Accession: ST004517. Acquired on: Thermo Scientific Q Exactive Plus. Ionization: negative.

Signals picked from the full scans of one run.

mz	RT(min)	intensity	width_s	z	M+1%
597.305	13.83	1.1e5	7	1	33
576.339	13.84	3.7e5	4	1	28
493.338	13.84	1.5e5	3	-	-
219.984	13.84	1.3e5	14	-	-
301.166	13.86	6.8e5	3	-	-
405.286	13.86	3.3e5	3	-	-
337.143	13.86	2.9e5	3	-	-
342.265	13.86	2.0e5	4	1	22
449.312	13.86	2.0e5	3	-	-
506.289	13.86	1.6e5	5	-	-
339.140	13.86	1.2e5	3	-	-
518.286	13.86	1.1e5	4	1	28
605.315	13.86	1.0e5	4	1	32
84.991	13.87	6.1e5	17	-	-
645.325	13.87	3.1e5	6	1	32
151.996	13.87	2.3e5	17	-	-
548.297	13.87	1.7e5	3	1	28
492.310	13.87	1.3e5	4	1	24
249.150	13.87	1.2e5	3	-	-
409.307	13.87	1.1e5	3	1	27
563.343	13.89	9.8e5	3	1	30
475.343	13.89	5.2e5	3	1	32
602.355	13.89	2.7e5	3	1	32
462.181	13.89	2.3e5	4	1	33
433.236	13.89	2.1e5	5	1	27
353.212	13.90	4.4e5	3	1	23
446.328	13.90	3.1e5	3	1	30
100.934	13.92	1.0e6	23	-	-
356.187	13.92	1.7e5	3	-	-
636.349	13.92	1.0e5	5	-	-
607.373	13.93	2.5e5	5	1	34
822.647	13.93	8.6e5	3	1	40
412.343	13.93	4.6e5	3	1	26
399.184	13.93	4.1e5	3	1	24
406.257	13.93	3.0e5	4	1	22
362.255	13.93	2.0e5	2	-	-
689.494	13.93	1.7e5	3	-	-
132.868	13.93	1.3e5	9	-	-
97.440	13.93	1.2e5	4	-	-
440.187	13.93	1.2e5	3	-	-
376.262	13.95	1.0e6	3	-	-
403.281	13.95	9.0e5	3	1	25
384.276	13.95	7.9e5	3	1	21
640.552	13.95	7.4e5	3	1	46
144.923	13.95	5.8e5	31	-	-
300.256	13.95	3.1e5	3	-	-
981.711	13.95	3.1e5	3	1	67
378.259	13.95	2.5e5	3	-	-
531.317	13.95	2.0e5	3	1	46
413.094	13.95	1.7e5	3	-	-
525.307	13.95	1.7e5	3	-	-
340.285	13.95	1.4e5	3	-	-
382.182	13.95	1.2e5	3	-	-
546.281	13.95	1.2e5	8	-	-
97.439	13.95	1.1e5	3	-	-
766.445	13.96	3.7e5	3	1	40
80.826	13.96	1.2e5	3	-	-
795.422	13.96	1.2e5	4	-	-
483.242	13.97	5.8e5	5	1	30
481.281	13.97	2.7e5	3	-	-
435.234	13.97	2.7e5	7	1	22
336.254	13.97	1.4e5	3	-	-
474.245	13.97	1.2e5	6	1	31
124.001	13.98	5.5e5	3	-	-
389.270	13.98	4.9e5	3	-	-
521.330	13.98	4.3e5	9	-	-
191.007	13.98	3.0e5	3	1	9
101.981	13.98	2.3e5	4	-	-
115.921	13.99	7.3e5	2	-	-
342.265	13.99	1.7e5	2	-	-
269.212	13.99	1.1e5	3	-	-
437.254	14.01	3.6e5	3	1	26
522.334	14.01	1.5e5	9	1	14
548.297	14.02	9.8e5	4	1	25
563.343	14.02	8.5e5	3	1	29
385.271	14.02	8.1e5	3	1	23
961.663	14.02	5.7e5	2	1	51
587.308	14.02	4.1e5	4	1	30
322.275	14.02	2.7e5	3	1	21
84.008	14.02	2.3e5	4	-	-
602.354	14.02	2.1e5	4	1	28
565.326	14.02	2.1e5	4	1	29
803.615	14.02	2.0e5	2	1	52
616.284	14.02	1.8e5	4	1	29
983.646	14.02	1.4e5	2	1	53
580.235	14.02	1.2e5	4	1	27
309.174	14.05	8.2e5	6	1	17
524.299	14.05	2.7e5	4	1	27
180.973	14.05	1.6e5	8	-	-
248.960	14.05	1.3e5	6	-	-
152.978	14.05	1.2e5	7	-	-
146.939	14.05	1.1e5	8	-	-
212.937	14.05	1.1e5	6	-	-
84.991	14.06	5.7e5	8	-	-
190.928	14.06	2.3e5	32	-	-
269.212	14.06	1.4e5	2	1	16
219.984	14.06	1.0e5	4	-	-
297.243	14.08	1.0e6	3	1	20
393.228	14.08	3.2e5	2	1	24
753.449	14.08	1.1e5	3	1	46
